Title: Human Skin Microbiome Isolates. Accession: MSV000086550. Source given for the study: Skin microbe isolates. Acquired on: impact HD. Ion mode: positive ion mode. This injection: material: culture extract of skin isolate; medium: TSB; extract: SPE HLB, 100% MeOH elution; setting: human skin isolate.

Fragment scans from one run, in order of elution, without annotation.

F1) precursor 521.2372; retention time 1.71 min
136.0502 ... 16;
155.0583 ... 7;
233.1125 ... 5;
261.1088 ... 100;
262.1124 ... 21

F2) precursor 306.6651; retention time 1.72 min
70.0300 ... 13;
86.0275 ... 30;
98.0664 ... 20;
127.0603 ... 28;
129.0753 ... 17;
132.0394 ... 100;
155.0579 ... 16;
197.1088 ... 26;
208.0780 ... 18;
227.1329 ... 42

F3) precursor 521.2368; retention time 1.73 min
136.0500 ... 17;
155.0579 ... 8;
233.1113 ... 5;
261.1091 ... 100;
262.1122 ... 19

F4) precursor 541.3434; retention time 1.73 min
127.0602 ... 9;
155.0585 ... 17;
169.1117 ... 13;
175.0972 ... 14;
283.0926 ... 100;
284.0949 ... 16;
335.0817 ... 18;
354.2039 ... 13;
411.2289 ... 11;
541.3421 ... 85

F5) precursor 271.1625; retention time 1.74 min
70.0301 ... 40;
86.0639 ... 57;
127.0600 ... 84;
130.0390 ... 91;
130.9755 ... 37;
148.9883 ... 28;
155.0580 ... 75;
158.0693 ... 26;
169.1117 ... 37;
175.0979 ... 100

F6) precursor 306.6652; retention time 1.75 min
86.0274 ... 25;
98.0658 ... 18;
127.0598 ... 22;
129.0763 ... 14;
132.0395 ... 100;
155.0585 ... 26;
197.1089 ... 18;
208.0782 ... 13;
227.1336 ... 34;
299.2079 ... 16

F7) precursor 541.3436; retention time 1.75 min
127.0603 ... 11;
155.0575 ... 17;
169.1112 ... 14;
175.0977 ... 17;
283.0924 ... 100;
284.0963 ... 13;
335.0812 ... 19;
354.2039 ... 15;
411.2271 ... 13;
541.3427 ... 100

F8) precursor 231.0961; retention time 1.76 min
130.0393 ... 23;
143.0484 ... 45;
144.0546 ... 11;
146.0351 ... 14;
154.0412 ... 12;
156.0570 ... 9;
157.0650 ... 12;
158.0732 ... 100;
159.0757 ... 7;
168.0585 ... 36

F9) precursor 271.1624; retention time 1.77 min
70.0301 ... 41;
86.0643 ... 55;
127.0600 ... 88;
130.0389 ... 74;
130.9754 ... 29;
155.0582 ... 87;
158.0697 ... 29;
169.1118 ... 43;
175.0974 ... 100;
271.1624 ... 26

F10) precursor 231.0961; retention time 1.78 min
130.0388 ... 17;
143.0481 ... 50;
144.0552 ... 11;
146.0352 ... 10;
154.0415 ... 12;
156.0581 ... 12;
157.0658 ... 9;
158.0734 ... 100;
159.0761 ... 8;
168.0589 ... 32

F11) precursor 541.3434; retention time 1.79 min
127.0603 ... 9;
155.0582 ... 18;
169.1119 ... 16;
175.0980 ... 19;
197.1095 ... 8;
283.0921 ... 53;
335.0822 ... 16;
354.2043 ... 18;
411.2292 ... 12;
541.3435 ... 100

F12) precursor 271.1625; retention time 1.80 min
70.0304 ... 40;
86.0640 ... 53;
127.0600 ... 92;
130.0388 ... 58;
130.9754 ... 24;
155.0580 ... 89;
158.0690 ... 27;
169.1119 ... 47;
175.0976 ... 100;
271.1624 ... 23

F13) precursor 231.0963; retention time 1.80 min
118.0375 ... 6;
130.0389 ... 19;
143.0484 ... 46;
144.0547 ... 9;
146.0361 ... 12;
154.0420 ... 10;
156.0575 ... 13;
157.0648 ... 10;
158.0735 ... 100;
168.0584 ... 31

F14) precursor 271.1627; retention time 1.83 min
70.0302 ... 37;
86.0643 ... 53;
127.0602 ... 79;
130.0388 ... 37;
130.9752 ... 19;
155.0583 ... 74;
158.0701 ... 22;
169.1117 ... 38;
175.0974 ... 100;
257.1455 ... 18

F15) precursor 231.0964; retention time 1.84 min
130.0386 ... 21;
143.0482 ... 45;
144.0554 ... 11;
146.0354 ... 12;
154.0419 ... 13;
156.0576 ... 11;
157.0652 ... 12;
158.0734 ... 100;
159.0768 ... 7;
168.0585 ... 36

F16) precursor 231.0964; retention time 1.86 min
130.0389 ... 16;
143.0484 ... 48;
144.0555 ... 15;
146.0351 ... 10;
154.0419 ... 14;
156.0567 ... 13;
157.0654 ... 14;
158.0735 ... 100;
159.0759 ... 7;
168.0587 ... 31

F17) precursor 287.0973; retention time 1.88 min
70.0301 ... 15;
84.0485 ... 20;
120.0537 ... 19;
130.0387 ... 18;
155.0584 ... 17;
182.0626 ... 29;
183.0417 ... 29;
183.0709 ... 17;
211.0680 ... 57;
287.0964 ... 100

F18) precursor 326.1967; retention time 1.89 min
70.0304 ... 39;
98.0302 ... 7;
107.0199 ... 8;
120.0537 ... 6;
126.0285 ... 5;
136.0506 ... 15;
183.1284 ... 14;
229.1376 ... 100;
230.1400 ... 9;
326.1959 ... 8

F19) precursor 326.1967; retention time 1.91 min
70.0300 ... 38;
98.0296 ... 8;
107.0198 ... 7;
110.0438 ... 5;
120.0520 ... 4;
136.0504 ... 14;
183.1287 ... 13;
229.1381 ... 100;
230.1416 ... 12;
326.1965 ... 7

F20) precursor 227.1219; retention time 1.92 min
125.0442 ... 40;
136.0772 ... 22;
137.0816 ... 100;
143.0492 ... 38;
149.0830 ... 58;
158.0738 ... 53;
163.1006 ... 39;
181.0755 ... 24;
191.0977 ... 29;
227.1222 ... 55

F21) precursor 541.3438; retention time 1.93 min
70.0299 ... 6;
155.0579 ... 11;
169.1116 ... 14;
175.0977 ... 15;
197.1090 ... 6;
257.1472 ... 6;
354.2045 ... 15;
411.2285 ... 11;
524.3159 ... 6;
541.3433 ... 100

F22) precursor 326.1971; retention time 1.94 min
70.0300 ... 37;
84.0482 ... 4;
98.0292 ... 10;
107.0202 ... 10;
126.0275 ... 5;
136.0502 ... 21;
183.1286 ... 12;
229.1377 ... 100;
230.1419 ... 10;
326.1967 ... 12

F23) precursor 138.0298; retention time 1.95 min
65.0035 ... 25;
92.0182 ... 100;
93.0210 ... 5;
120.0169 ... 67

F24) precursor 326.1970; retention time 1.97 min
70.0303 ... 41;
86.0639 ... 5;
98.0292 ... 7;
107.0205 ... 9;
120.0545 ... 5;
136.0507 ... 15;
183.1286 ... 14;
229.1378 ... 100;
230.1411 ... 10;
326.1958 ... 9

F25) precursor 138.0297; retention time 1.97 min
65.0030 ... 28;
92.0182 ... 100;
120.0170 ... 69;
121.0212 ... 4

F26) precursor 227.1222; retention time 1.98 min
86.0282 ... 60;
114.0268 ... 33;
114.0632 ... 32;
125.0442 ... 85;
136.0863 ... 41;
137.0821 ... 59;
149.0833 ... 32;
181.0767 ... 46;
199.1250 ... 32;
227.1224 ... 100

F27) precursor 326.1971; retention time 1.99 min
70.0301 ... 38;
98.0294 ... 8;
107.0197 ... 5;
120.0540 ... 5;
126.0280 ... 5;
136.0500 ... 13;
183.1292 ... 12;
229.1382 ... 100;
230.1416 ... 8;
326.1954 ... 8

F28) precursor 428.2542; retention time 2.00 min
70.0301 ... 50;
127.0606 ... 54;
155.0582 ... 61;
158.0733 ... 30;
183.1284 ... 34;
216.1047 ... 36;
217.1010 ... 100;
314.1614 ... 54;
343.1562 ... 31;
428.2555 ... 63

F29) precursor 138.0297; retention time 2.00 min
65.0031 ... 29;
92.0181 ... 100;
110.0314 ... 5;
120.0170 ... 68;
121.0198 ... 4

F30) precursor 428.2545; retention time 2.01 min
70.0301 ... 52;
120.0538 ... 32;
127.0603 ... 47;
155.0578 ... 69;
183.1282 ... 40;
216.1057 ... 39;
217.1010 ... 100;
314.1601 ... 67;
343.1549 ... 34;
428.2566 ... 58

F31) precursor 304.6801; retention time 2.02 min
70.0305 ... 71;
84.0493 ... 24;
127.0603 ... 76;
129.0754 ... 50;
130.0388 ... 24;
132.0396 ... 38;
147.0884 ... 40;
155.0583 ... 100;
183.1287 ... 46;
244.1498 ... 82

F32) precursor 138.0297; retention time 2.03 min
65.0033 ... 27;
92.0182 ... 100;
120.0172 ... 76;
121.0195 ... 6

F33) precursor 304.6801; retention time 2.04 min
70.0301 ... 68;
84.0484 ... 23;
127.0601 ... 59;
129.0759 ... 50;
130.0606 ... 24;
132.0388 ... 23;
147.0888 ... 38;
155.0582 ... 100;
183.1292 ... 34;
244.1505 ... 76

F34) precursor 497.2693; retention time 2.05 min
70.0307 ... 22;
127.0603 ... 66;
132.0390 ... 13;
155.0583 ... 100;
183.1291 ... 36;
229.1013 ... 52;
230.0969 ... 44;
244.1125 ... 15;
286.1270 ... 30;
497.2668 ... 13

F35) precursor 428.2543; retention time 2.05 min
70.0304 ... 46;
127.0603 ... 43;
150.0670 ... 39;
155.0588 ... 63;
183.1288 ... 44;
216.1060 ... 50;
217.1006 ... 100;
314.1605 ... 49;
343.1547 ... 44;
428.2546 ... 33

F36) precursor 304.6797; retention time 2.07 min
70.0300 ... 55;
84.0480 ... 27;
127.0602 ... 57;
129.0760 ... 42;
130.0597 ... 20;
132.0395 ... 28;
147.0883 ... 35;
155.0580 ... 100;
183.1286 ... 39;
244.1499 ... 82

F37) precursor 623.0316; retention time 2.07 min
331.9431 ... 12;
393.9634 ... 24;
413.9702 ... 14;
415.9657 ... 13;
455.9829 ... 19;
475.9905 ... 20;
477.9854 ... 38;
540.0037 ... 100;
558.0161 ... 32;
623.0315 ... 97

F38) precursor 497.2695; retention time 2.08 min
70.0306 ... 27;
127.0603 ... 63;
129.0763 ... 14;
155.0582 ... 100;
169.1116 ... 16;
183.1288 ... 34;
229.1016 ... 46;
230.0978 ... 43;
231.0987 ... 18;
286.1266 ... 26

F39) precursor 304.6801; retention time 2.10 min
70.0302 ... 64;
84.0489 ... 28;
127.0600 ... 69;
129.0759 ... 47;
130.0603 ... 17;
132.0396 ... 27;
147.0881 ... 42;
155.0581 ... 100;
183.1293 ... 35;
244.1500 ... 77

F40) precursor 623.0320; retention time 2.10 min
331.9432 ... 11;
393.9634 ... 20;
413.9711 ... 14;
415.9661 ... 14;
455.9821 ... 22;
475.9901 ... 21;
477.9853 ... 40;
540.0040 ... 100;
558.0136 ... 30;
623.0314 ... 100

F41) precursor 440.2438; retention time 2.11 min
70.0305 ... 67;
115.0585 ... 47;
127.0602 ... 74;
129.0755 ... 58;
155.0582 ... 100;
169.1112 ... 92;
187.0880 ... 57;
211.1257 ... 41;
212.0852 ... 98;
244.1140 ... 57

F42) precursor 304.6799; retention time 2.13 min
70.0304 ... 65;
84.0486 ... 22;
127.0602 ... 61;
129.0765 ... 35;
132.0396 ... 39;
147.0889 ... 23;
155.0580 ... 100;
183.1287 ... 23;
227.1339 ... 19;
244.1498 ... 51

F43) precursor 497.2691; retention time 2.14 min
70.0303 ... 23;
127.0598 ... 63;
129.0760 ... 16;
155.0583 ... 100;
183.1288 ... 38;
212.1212 ... 14;
229.1017 ... 50;
230.0967 ... 66;
286.1262 ... 25;
497.2668 ... 13

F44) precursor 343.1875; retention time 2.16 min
70.0304 ... 33;
84.0480 ... 11;
86.0644 ... 14;
110.0421 ... 12;
127.0597 ... 100;
129.0756 ... 15;
143.0937 ... 10;
155.0580 ... 73;
183.1287 ... 25;
211.1273 ... 8

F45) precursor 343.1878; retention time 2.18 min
70.0298 ... 32;
84.0478 ... 11;
86.0644 ... 14;
110.0424 ... 9;
127.0599 ... 100;
128.0634 ... 8;
129.0758 ... 16;
155.0583 ... 64;
183.1288 ... 27;
211.1279 ... 8

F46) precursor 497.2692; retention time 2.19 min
70.0304 ... 22;
115.0584 ... 16;
127.0604 ... 65;
129.0761 ... 17;
155.0583 ... 100;
169.1122 ... 15;
183.1290 ... 21;
212.1211 ... 23;
229.1030 ... 25;
230.0969 ... 74

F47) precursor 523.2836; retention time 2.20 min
96.0499 ... 46;
127.0602 ... 34;
153.0784 ... 56;
155.0583 ... 46;
183.1282 ... 51;
210.1056 ... 65;
238.1026 ... 94;
420.2537 ... 84;
495.2884 ... 100;
523.2837 ... 87

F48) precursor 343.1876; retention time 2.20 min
70.0302 ... 38;
84.0478 ... 12;
86.0647 ... 13;
110.0419 ... 12;
120.0530 ... 7;
127.0600 ... 100;
128.0631 ... 8;
129.0761 ... 12;
155.0581 ... 79;
183.1287 ... 24

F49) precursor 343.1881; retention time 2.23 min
70.0298 ... 39;
84.0480 ... 14;
86.0641 ... 15;
110.0422 ... 10;
127.0600 ... 100;
129.0758 ... 14;
143.0915 ... 9;
155.0582 ... 70;
183.1290 ... 22;
211.1266 ... 8

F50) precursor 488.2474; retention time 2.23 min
70.0302 ... 39;
120.0533 ... 58;
129.0758 ... 32;
147.0523 ... 40;
155.0581 ... 25;
217.1157 ... 47;
227.1227 ... 57;
244.1137 ... 100;
245.1145 ... 34;
341.1716 ... 70

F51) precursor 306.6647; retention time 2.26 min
70.0307 ... 18;
86.0277 ... 30;
98.0661 ... 16;
127.0595 ... 19;
132.0397 ... 100;
155.0582 ... 14;
195.1302 ... 14;
227.1337 ... 50;
231.1396 ... 13;
305.1474 ... 12

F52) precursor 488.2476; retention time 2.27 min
70.0306 ... 41;
120.0530 ... 60;
147.0521 ... 54;
183.1288 ... 41;
217.1160 ... 53;
227.1217 ... 49;
244.1137 ... 100;
245.1137 ... 37;
341.1727 ... 68;
342.1740 ... 36

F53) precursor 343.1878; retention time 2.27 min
70.0302 ... 34;
84.0485 ... 17;
86.0642 ... 28;
110.0427 ... 17;
120.0535 ... 11;
127.0599 ... 100;
129.0753 ... 20;
143.0929 ... 16;
155.0582 ... 65;
183.1292 ... 23

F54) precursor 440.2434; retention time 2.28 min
70.0304 ... 52;
127.0602 ... 50;
155.0583 ... 62;
169.1121 ... 51;
187.0876 ... 45;
196.0412 ... 37;
212.0853 ... 100;
213.0703 ... 38;
244.1135 ... 41;
327.1565 ... 39

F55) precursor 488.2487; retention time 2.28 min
70.0304 ... 40;
120.0538 ... 54;
147.0525 ... 67;
183.1282 ... 53;
217.1160 ... 47;
227.1221 ... 38;
244.1138 ... 100;
245.1145 ... 33;
341.1726 ... 64;
342.1758 ... 42

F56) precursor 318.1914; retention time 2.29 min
70.0306 ... 5;
72.0465 ... 12;
84.0485 ... 8;
86.0641 ... 7;
114.0629 ... 20;
120.0533 ... 5;
129.0756 ... 9;
159.0898 ... 100;
160.0927 ... 5;
187.0866 ... 5

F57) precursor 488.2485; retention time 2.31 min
70.0304 ... 48;
104.0232 ... 36;
120.0534 ... 54;
147.0524 ... 87;
183.1288 ... 74;
217.1158 ... 45;
244.1137 ... 100;
245.1140 ... 34;
341.1722 ... 62;
342.1753 ... 47

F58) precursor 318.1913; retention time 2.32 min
70.0299 ... 4;
72.0463 ... 13;
84.0486 ... 5;
86.0645 ... 8;
114.0631 ... 15;
120.0536 ... 4;
129.0758 ... 7;
159.0900 ... 100;
160.0928 ... 6

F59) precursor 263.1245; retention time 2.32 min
70.0304 ... 11;
84.0484 ... 16;
86.0643 ... 7;
103.0242 ... 14;
116.0424 ... 23;
120.0535 ... 100;
121.0572 ... 7;
129.0764 ... 6;
146.0723 ... 29;
192.0817 ... 8

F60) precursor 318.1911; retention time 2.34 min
70.0304 ... 4;
72.0465 ... 13;
86.0645 ... 7;
114.0631 ... 17;
129.0756 ... 4;
159.0899 ... 100;
160.0931 ... 6

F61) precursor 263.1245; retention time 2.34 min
70.0300 ... 8;
84.0485 ... 12;
86.0646 ... 7;
103.0241 ... 16;
116.0428 ... 22;
120.0535 ... 100;
121.0565 ... 7;
146.0719 ... 25;
192.0824 ... 7;
209.1103 ... 6

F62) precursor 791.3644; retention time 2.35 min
129.0760 ... 47;
299.1595 ... 26;
400.2116 ... 26;
483.2532 ... 25;
501.2636 ... 24;
545.2565 ... 25;
614.2962 ... 31;
632.3077 ... 46;
676.2978 ... 48;
791.3632 ... 100

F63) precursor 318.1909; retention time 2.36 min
70.0304 ... 9;
72.0463 ... 17;
86.0641 ... 10;
110.0427 ... 7;
114.0633 ... 18;
127.0601 ... 9;
129.0763 ... 6;
155.0584 ... 8;
159.0898 ... 100;
175.0975 ... 6

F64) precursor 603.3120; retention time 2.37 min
70.0301 ... 7;
136.0504 ... 9;
147.0523 ... 15;
155.0581 ... 7;
169.1119 ... 12;
197.1094 ... 17;
244.1137 ... 100;
245.1167 ... 13;
407.1855 ... 10;
603.3120 ... 21

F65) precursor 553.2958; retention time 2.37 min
70.0303 ... 18;
127.0601 ... 66;
129.0760 ... 14;
132.0398 ... 13;
155.0582 ... 100;
171.0549 ... 16;
183.1287 ... 15;
229.1015 ... 83;
286.1270 ... 33;
553.2969 ... 22

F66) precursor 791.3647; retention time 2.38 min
129.0757 ... 44;
155.0584 ... 23;
299.1609 ... 23;
400.2126 ... 24;
483.2501 ... 23;
501.2639 ... 22;
614.2961 ... 30;
632.3079 ... 44;
676.2972 ... 43;
791.3644 ... 100

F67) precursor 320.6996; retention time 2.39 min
70.0304 ... 20;
72.0461 ... 30;
86.0643 ... 33;
110.0429 ... 23;
127.0602 ... 48;
155.0585 ... 63;
159.0900 ... 100;
169.1121 ... 28;
175.0978 ... 49;
185.1447 ... 31

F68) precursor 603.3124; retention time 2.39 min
136.0501 ... 10;
147.0524 ... 16;
169.1120 ... 13;
197.1094 ... 19;
227.0858 ... 7;
233.1122 ... 7;
244.1136 ... 100;
245.1165 ... 15;
407.1863 ... 10;
603.3123 ... 22

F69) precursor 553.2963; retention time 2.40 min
70.0304 ... 17;
127.0601 ... 62;
129.0758 ... 12;
155.0583 ... 100;
171.0548 ... 18;
183.1286 ... 19;
212.1219 ... 14;
229.1017 ... 81;
286.1272 ... 35;
553.2971 ... 21

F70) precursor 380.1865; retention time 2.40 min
70.0303 ... 62;
127.0601 ... 45;
129.0757 ... 65;
130.0237 ... 63;
147.0523 ... 40;
155.0581 ... 51;
244.1507 ... 58;
272.1214 ... 100;
315.1665 ... 58;
375.1727 ... 45

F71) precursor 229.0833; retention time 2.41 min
70.0302 ... 4;
125.0442 ... 43;
143.0480 ... 4;
153.0784 ... 11;
158.0739 ... 9;
181.0764 ... 100;
182.0639 ... 10;
183.0709 ... 50;
184.0747 ... 5

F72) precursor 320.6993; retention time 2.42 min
70.0304 ... 26;
72.0464 ... 37;
86.0643 ... 44;
127.0601 ... 69;
155.0582 ... 100;
158.0695 ... 18;
159.0899 ... 50;
169.1116 ... 40;
175.0975 ... 75;
185.1444 ... 44

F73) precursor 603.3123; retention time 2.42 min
136.0503 ... 10;
147.0522 ... 16;
169.1119 ... 13;
197.1093 ... 19;
233.1123 ... 7;
244.1137 ... 100;
245.1167 ... 14;
261.1094 ... 6;
407.1857 ... 10;
603.3121 ... 22

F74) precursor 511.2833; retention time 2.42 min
70.0303 ... 19;
127.0602 ... 56;
129.0759 ... 14;
155.0582 ... 100;
171.0554 ... 12;
183.1288 ... 20;
187.0877 ... 38;
226.1019 ... 13;
244.1133 ... 31;
511.2838 ... 17

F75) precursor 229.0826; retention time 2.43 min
115.0262 ... 5;
125.0439 ... 23;
142.0413 ... 5;
143.0493 ... 6;
158.0736 ... 9;
181.0764 ... 48;
182.0634 ... 6;
183.0713 ... 100;
184.0740 ... 9;
229.0806 ... 5

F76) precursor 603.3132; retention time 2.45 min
136.0502 ... 8;
147.0523 ... 17;
169.1117 ... 13;
197.1094 ... 19;
233.1122 ... 7;
244.1136 ... 100;
245.1166 ... 15;
261.1092 ... 6;
407.1854 ... 10;
603.3125 ... 22

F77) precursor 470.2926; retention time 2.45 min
70.0302 ... 21;
86.0642 ... 17;
130.0236 ... 18;
147.0522 ... 56;
183.1286 ... 100;
211.1259 ... 63;
226.1017 ... 23;
260.1459 ... 25;
357.2038 ... 44;
470.2924 ... 21

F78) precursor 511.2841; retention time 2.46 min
70.0304 ... 17;
127.0600 ... 60;
129.0759 ... 13;
155.0582 ... 100;
171.0550 ... 13;
183.1285 ... 14;
187.0877 ... 41;
244.1133 ... 31;
325.1765 ... 12;
511.2823 ... 13

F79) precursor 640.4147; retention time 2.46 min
70.0305 ... 15;
115.0588 ... 13;
127.0605 ... 21;
129.0761 ... 19;
155.0583 ... 39;
171.0549 ... 21;
189.0671 ... 13;
244.1142 ... 14;
411.2283 ... 14;
640.4139 ... 100

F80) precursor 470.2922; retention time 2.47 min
70.0302 ... 22;
86.0641 ... 20;
130.0237 ... 18;
147.0520 ... 55;
183.1286 ... 100;
211.1259 ... 60;
226.1017 ... 23;
260.1457 ... 26;
357.2045 ... 40;
470.2929 ... 17

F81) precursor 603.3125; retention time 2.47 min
127.0599 ... 16;
129.0761 ... 11;
147.0521 ... 18;
155.0580 ... 19;
169.1115 ... 15;
171.0546 ... 14;
197.1093 ... 19;
244.1138 ... 100;
245.1162 ... 13;
603.3107 ... 17

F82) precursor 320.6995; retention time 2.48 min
70.0304 ... 56;
84.0483 ... 56;
86.0639 ... 62;
110.0425 ... 69;
120.0535 ... 100;
127.0600 ... 63;
129.0760 ... 82;
155.0581 ... 86;
169.1118 ... 60;
175.0976 ... 84

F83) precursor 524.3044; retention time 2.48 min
70.0304 ... 17;
127.0600 ... 22;
155.0581 ... 27;
183.1286 ... 25;
211.1264 ... 17;
217.1008 ... 76;
314.1597 ... 100;
315.1624 ... 21;
368.2204 ... 27;
396.2162 ... 15

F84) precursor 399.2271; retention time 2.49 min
70.0300 ... 40;
86.0639 ... 57;
127.0599 ... 63;
129.0755 ... 56;
143.0931 ... 100;
155.0582 ... 61;
171.0909 ... 40;
189.0673 ... 28;
215.0962 ... 28;
226.1018 ... 30

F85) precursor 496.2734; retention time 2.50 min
70.0302 ... 31;
127.0601 ... 66;
129.0761 ... 18;
147.0523 ... 13;
155.0582 ... 100;
183.1286 ... 49;
229.1015 ... 74;
244.1141 ... 24;
286.1267 ... 44;
496.2740 ... 30

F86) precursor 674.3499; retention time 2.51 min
147.0524 ... 10;
233.1124 ... 13;
244.1138 ... 100;
245.1167 ... 14;
261.1089 ... 7;
268.1520 ... 5;
407.1861 ... 5;
504.2414 ... 20;
505.2445 ... 7

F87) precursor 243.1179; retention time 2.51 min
84.0122 ... 53;
86.0640 ... 41;
122.9992 ... 25;
166.0461 ... 15;
167.0301 ... 13;
182.0625 ... 18;
184.0590 ... 15;
199.0700 ... 18;
209.0564 ... 15;
227.0680 ... 100

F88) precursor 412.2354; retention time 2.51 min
70.0301 ... 18;
86.0645 ... 13;
127.0600 ... 77;
129.0760 ... 22;
155.0581 ... 100;
158.0691 ... 11;
169.1114 ... 14;
175.0977 ... 20;
183.1287 ... 15;
303.1656 ... 12

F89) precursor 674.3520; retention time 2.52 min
147.0523 ... 11;
233.1123 ... 14;
244.1138 ... 100;
245.1167 ... 13;
261.1091 ... 8;
268.1518 ... 5;
407.1862 ... 5;
504.2419 ... 19;
505.2447 ... 6

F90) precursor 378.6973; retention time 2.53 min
70.0303 ... 26;
84.0481 ... 27;
110.0424 ... 69;
127.0601 ... 28;
129.0759 ... 72;
155.0581 ... 44;
166.0389 ... 37;
234.1073 ... 24;
251.1352 ... 37;
263.1248 ... 100

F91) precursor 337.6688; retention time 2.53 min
70.0303 ... 21;
72.0462 ... 14;
130.0237 ... 26;
136.0503 ... 19;
143.0932 ... 63;
147.0522 ... 48;
227.0860 ... 21;
233.1119 ... 42;
244.1135 ... 100;
261.1089 ... 14

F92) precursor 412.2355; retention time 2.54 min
70.0304 ... 23;
86.0642 ... 11;
127.0600 ... 76;
129.0761 ... 22;
155.0583 ... 100;
169.1112 ... 15;
175.0976 ... 20;
183.1289 ... 17;
226.1017 ... 13;
303.1656 ... 14

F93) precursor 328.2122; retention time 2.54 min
70.0302 ... 56;
72.0460 ... 7;
86.0642 ... 9;
120.0535 ... 10;
129.0765 ... 9;
169.1115 ... 100;
197.1096 ... 10;
215.1205 ... 12;
229.1377 ... 45;
231.1532 ... 9

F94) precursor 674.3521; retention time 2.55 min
147.0523 ... 12;
233.1122 ... 14;
244.1137 ... 100;
245.1167 ... 13;
261.1090 ... 8;
268.1518 ... 5;
407.1861 ... 5;
504.2418 ... 17;
505.2451 ... 6

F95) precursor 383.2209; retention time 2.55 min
70.0303 ... 13;
86.0643 ... 5;
116.0426 ... 8;
127.0601 ... 96;
128.0633 ... 8;
155.0581 ... 100;
156.0609 ... 9;
183.1287 ... 6;
215.1212 ... 5;
240.1546 ... 7

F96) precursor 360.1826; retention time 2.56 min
70.0303 ... 48;
98.0297 ... 7;
116.0426 ... 28;
120.0533 ... 42;
217.1159 ... 63;
218.1190 ... 9;
245.1130 ... 6;
263.1248 ... 100;
264.1283 ... 14;
360.1826 ... 11

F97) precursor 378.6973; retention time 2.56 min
70.0303 ... 25;
84.0482 ... 18;
110.0424 ... 50;
120.0536 ... 16;
127.0600 ... 74;
129.0761 ... 55;
155.0582 ... 100;
166.0391 ... 24;
251.1353 ... 28;
263.1247 ... 69

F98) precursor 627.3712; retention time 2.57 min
169.1116 ... 36;
183.1289 ... 35;
197.1092 ... 64;
211.1261 ... 40;
217.1008 ... 100;
244.1139 ... 99;
312.1807 ... 71;
318.1548 ... 52;
411.2535 ... 85;
627.3702 ... 67

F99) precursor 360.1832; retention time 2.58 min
70.0303 ... 67;
98.0297 ... 7;
116.0428 ... 36;
120.0534 ... 60;
169.0544 ... 7;
217.1160 ... 75;
218.1194 ... 10;
263.1248 ... 100;
264.1279 ... 15;
360.1831 ... 11

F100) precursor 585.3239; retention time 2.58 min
148.0365 ... 18;
169.1118 ... 21;
197.1091 ... 32;
198.1056 ... 24;
226.1019 ... 100;
325.1765 ... 28;
339.1931 ... 29;
486.2521 ... 54;
487.2556 ... 17;
585.3234 ... 43

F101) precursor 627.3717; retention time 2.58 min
169.1115 ... 38;
183.1287 ... 39;
197.1091 ... 62;
211.1259 ... 42;
217.1010 ... 100;
244.1137 ... 59;
312.1807 ... 75;
318.1547 ... 52;
411.2541 ... 86;
627.3708 ... 60

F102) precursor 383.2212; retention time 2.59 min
70.0301 ... 24;
86.0644 ... 11;
116.0426 ... 9;
127.0600 ... 100;
155.0582 ... 99;
156.0602 ... 9;
169.1116 ... 9;
183.1290 ... 10;
215.1212 ... 34;
272.1461 ... 8

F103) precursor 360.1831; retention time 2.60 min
70.0303 ... 75;
116.0428 ... 51;
120.0534 ... 76;
169.0541 ... 10;
217.1159 ... 100;
218.1191 ... 14;
245.1128 ... 8;
263.1247 ... 80;
264.1284 ... 13;
360.1833 ... 8

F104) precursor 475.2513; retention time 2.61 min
70.0303 ... 22;
116.0427 ... 25;
136.0504 ... 57;
169.1117 ... 53;
197.1093 ... 58;
233.1123 ... 100;
234.1156 ... 19;
261.1089 ... 49;
279.1211 ... 30;
376.1784 ... 17

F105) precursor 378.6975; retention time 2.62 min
70.0304 ... 31;
84.0483 ... 33;
110.0425 ... 93;
120.0535 ... 28;
129.0761 ... 100;
166.0389 ... 47;
223.1383 ... 21;
234.1075 ... 22;
251.1349 ... 47;
263.1250 ... 95

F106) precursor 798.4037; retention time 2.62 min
127.0605 ... 20;
155.0584 ... 42;
244.1131 ... 21;
383.1860 ... 22;
440.2093 ... 29;
511.2831 ... 20;
539.2806 ... 23;
667.3417 ... 49;
668.3450 ... 20;
798.4026 ... 100

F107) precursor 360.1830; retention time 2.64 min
70.0304 ... 46;
116.0427 ... 47;
120.0533 ... 70;
121.0571 ... 7;
129.0758 ... 5;
169.0546 ... 13;
217.1159 ... 100;
218.1190 ... 13;
245.1128 ... 9;
263.1250 ... 26

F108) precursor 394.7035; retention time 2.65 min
70.0304 ... 66;
86.0644 ... 99;
120.0533 ... 100;
129.0758 ... 79;
132.0763 ... 69;
169.1121 ... 72;
197.1088 ... 71;
241.1134 ... 70;
286.1387 ... 75;
371.2312 ... 78

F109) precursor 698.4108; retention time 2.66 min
183.1291 ... 40;
211.1266 ... 52;
217.1012 ... 65;
268.1524 ... 23;
294.1697 ... 22;
312.1812 ... 100;
313.1843 ... 19;
318.1557 ... 44;
482.2939 ... 25;
528.3007 ... 50

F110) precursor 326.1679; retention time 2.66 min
70.0303 ... 7;
103.0247 ... 9;
116.0428 ... 17;
120.0535 ... 100;
121.0566 ... 8;
129.0761 ... 46;
136.0503 ... 16;
226.1383 ... 24;
279.1211 ... 11;
320.1499 ... 9

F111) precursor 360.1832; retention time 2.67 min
70.0305 ... 45;
116.0425 ... 48;
120.0533 ... 70;
121.0567 ... 7;
129.0760 ... 7;
169.0540 ... 8;
217.1160 ... 100;
218.1190 ... 16;
245.1122 ... 10;
263.1244 ... 20

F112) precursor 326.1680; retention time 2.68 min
70.0303 ... 8;
103.0247 ... 10;
116.0429 ... 17;
120.0534 ... 100;
121.0569 ... 9;
129.0761 ... 47;
136.0504 ... 17;
226.1382 ... 25;
279.1211 ... 12;
320.1497 ... 9

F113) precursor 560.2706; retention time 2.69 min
70.0304 ... 8;
120.0537 ... 15;
141.0776 ... 25;
169.0754 ... 39;
217.1161 ... 8;
245.0982 ... 100;
246.1013 ... 15;
316.1546 ... 8;
392.1743 ... 9;
560.2700 ... 9

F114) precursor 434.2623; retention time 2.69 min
70.0304 ... 18;
116.0429 ... 15;
120.0535 ... 58;
129.0761 ... 47;
147.0526 ... 39;
216.1171 ... 18;
226.1380 ... 17;
244.1136 ... 100;
245.1167 ... 18;
389.2119 ... 16

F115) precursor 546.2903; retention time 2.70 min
70.0303 ... 13;
116.0427 ... 15;
136.0506 ... 15;
143.0933 ... 13;
233.1123 ... 100;
234.1157 ... 18;
261.1092 ... 50;
262.1122 ... 10;
279.1211 ... 18;
376.1784 ... 17

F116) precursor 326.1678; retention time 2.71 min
70.0303 ... 8;
103.0245 ... 8;
116.0425 ... 17;
120.0534 ... 100;
121.0570 ... 8;
129.0761 ... 46;
136.0501 ... 15;
226.1379 ... 23;
279.1208 ... 10;
320.1504 ... 8

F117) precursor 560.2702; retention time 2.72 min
70.0303 ... 14;
120.0532 ... 19;
141.0773 ... 25;
169.0752 ... 40;
171.0546 ... 8;
217.1159 ... 9;
245.0981 ... 100;
246.1018 ... 14;
392.1746 ... 9;
560.2695 ... 8

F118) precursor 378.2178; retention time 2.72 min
70.0303 ... 29;
120.0535 ... 98;
129.0760 ... 27;
147.0887 ... 22;
155.0583 ... 65;
183.1288 ... 37;
226.1381 ... 24;
244.1503 ... 100;
304.6802 ... 20;
337.2141 ... 35
